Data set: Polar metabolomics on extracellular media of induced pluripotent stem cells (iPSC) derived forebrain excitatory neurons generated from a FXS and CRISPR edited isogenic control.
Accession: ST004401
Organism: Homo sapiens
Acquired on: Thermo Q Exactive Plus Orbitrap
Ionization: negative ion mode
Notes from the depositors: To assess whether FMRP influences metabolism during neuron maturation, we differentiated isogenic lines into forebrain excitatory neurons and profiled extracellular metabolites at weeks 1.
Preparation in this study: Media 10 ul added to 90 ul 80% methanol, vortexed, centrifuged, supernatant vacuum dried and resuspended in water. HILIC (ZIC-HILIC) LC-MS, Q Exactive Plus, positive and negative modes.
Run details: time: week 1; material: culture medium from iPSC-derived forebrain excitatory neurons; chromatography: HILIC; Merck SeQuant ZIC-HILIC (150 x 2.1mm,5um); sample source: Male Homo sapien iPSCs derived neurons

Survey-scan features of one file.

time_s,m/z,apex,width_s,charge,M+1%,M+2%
407,72.008,3.4e4,6,-,-,-
407,291.094,3.0e4,10,-,-,-
408,343.045,3.2e4,13,-,-,-
409,168.033,2.3e5,16,-,-,-
409,115.052,2.2e5,6,-,-,-
409,118.050,1.0e5,40,-,-,-
409,154.048,6.6e4,16,-,-,-
409,236.105,4.8e4,34,1,11,-
409,253.050,4.1e4,6,-,-,-
409,257.079,4.1e4,7,-,-,-
409,205.092,3.9e4,10,-,-,-
409,283.119,3.2e4,4,-,-,-
409,309.092,3.1e4,9,-,-,-
409,235.083,3.1e4,4,-,-,-
410,114.015,2.0e5,10,-,-,-
410,165.091,1.1e5,47,-,-,-
410,180.033,1.1e5,24,-,-,-
410,172.046,9.8e4,18,-,-,-
410,182.963,9.0e4,105,-,-,-
410,317.112,8.6e4,11,1,23,-
410,221.154,8.0e4,40,-,-,-
410,167.107,6.6e4,20,-,-,-
410,231.107,4.4e4,7,-,-,-
410,308.126,3.8e4,19,-,-,-
410,245.104,3.7e4,10,-,-,-
410,207.138,3.6e4,9,-,-,-
412,114.093,2.4e5,6,-,-,-
412,242.041,1.2e5,24,1,16,-
412,114.041,1.0e5,7,-,-,-
412,135.970,1.0e5,57,-,-,-
412,244.119,7.0e4,16,-,-,-
412,236.024,6.7e4,6,-,-,-
412,122.071,6.5e4,7,-,-,-
412,170.081,6.5e4,16,-,-,-
412,308.013,6.4e4,9,-,-,-
412,265.148,6.0e4,41,-,-,-
412,219.098,5.7e4,17,-,-,-
412,116.111,5.6e4,10,-,-,-
412,124.970,5.6e4,11,-,-,-
412,269.099,5.6e4,14,-,-,-
412,149.054,5.3e4,6,-,-,-
412,226.092,4.6e4,4,-,-,-
412,355.034,4.6e4,13,-,-,-
412,271.095,4.4e4,10,-,-,-
412,236.125,4.4e4,10,-,-,-
412,283.095,4.0e4,4,-,-,-
412,184.097,4.0e4,9,-,-,-
412,221.060,3.9e4,10,-,-,-
412,252.089,3.7e4,4,-,-,-
412,253.145,3.4e4,4,-,-,-
412,224.057,3.4e4,7,-,-,-
412,248.054,3.3e4,4,-,-,-
412,254.116,3.3e4,4,-,-,-
413,146.965,2.6e5,33,-,-,-
413,117.019,1.2e5,6,-,-,-
413,154.086,6.8e4,59,-,-,-
413,404.105,6.3e4,23,-,-,-
413,156.066,6.2e4,34,-,-,-
413,116.083,6.1e4,6,-,-,-
413,187.116,5.4e4,6,-,-,-
413,220.101,5.4e4,16,-,-,-
413,97.162,5.1e4,13,-,-,-
413,297.153,4.7e4,69,-,-,-
413,392.158,4.5e4,16,-,-,-
413,127.075,4.4e4,7,-,-,-
413,369.110,4.1e4,20,-,-,-
413,175.024,4.1e4,6,-,-,-
413,285.039,3.7e4,14,-,-,-
413,401.087,3.1e4,11,-,-,-
414,216.089,2.2e5,10,-,-,-
414,223.039,9.0e4,7,-,-,-
414,180.077,8.7e4,10,-,-,-
414,166.017,6.8e4,20,-,-,-
414,251.071,6.1e4,14,-,-,-
414,221.104,5.9e4,10,-,-,-
414,333.077,5.5e4,14,-,-,-
414,77.968,5.3e4,6,-,-,-
414,427.086,5.3e4,16,1,14,-
414,339.094,4.8e4,16,-,-,-
414,117.044,4.8e4,7,-,-,-
414,268.096,4.2e4,4,-,-,-
414,259.131,4.0e4,6,-,-,-
414,294.135,3.5e4,21,-,-,-
414,290.116,3.2e4,4,-,-,-
414,317.100,3.1e4,7,-,-,-
414,283.131,3.0e4,4,-,-,-
415,440.148,3.4e4,14,-,-,-
416,391.155,2.1e5,14,-,-,-
416,95.979,2.0e5,62,-,-,-
416,138.022,1.0e5,9,-,-,-
416,203.013,9.1e4,33,-,-,-
416,103.998,8.6e4,59,-,-,-
416,119.049,8.6e4,11,-,-,-
416,389.143,8.0e4,11,1,13,-
416,148.043,5.5e4,11,-,-,-
416,522.183,4.8e4,14,1,19,-
416,508.163,4.4e4,9,-,-,-
416,260.115,4.1e4,4,-,-,-
416,197.057,3.7e4,6,-,-,-
416,197.093,3.4e4,6,-,-,-
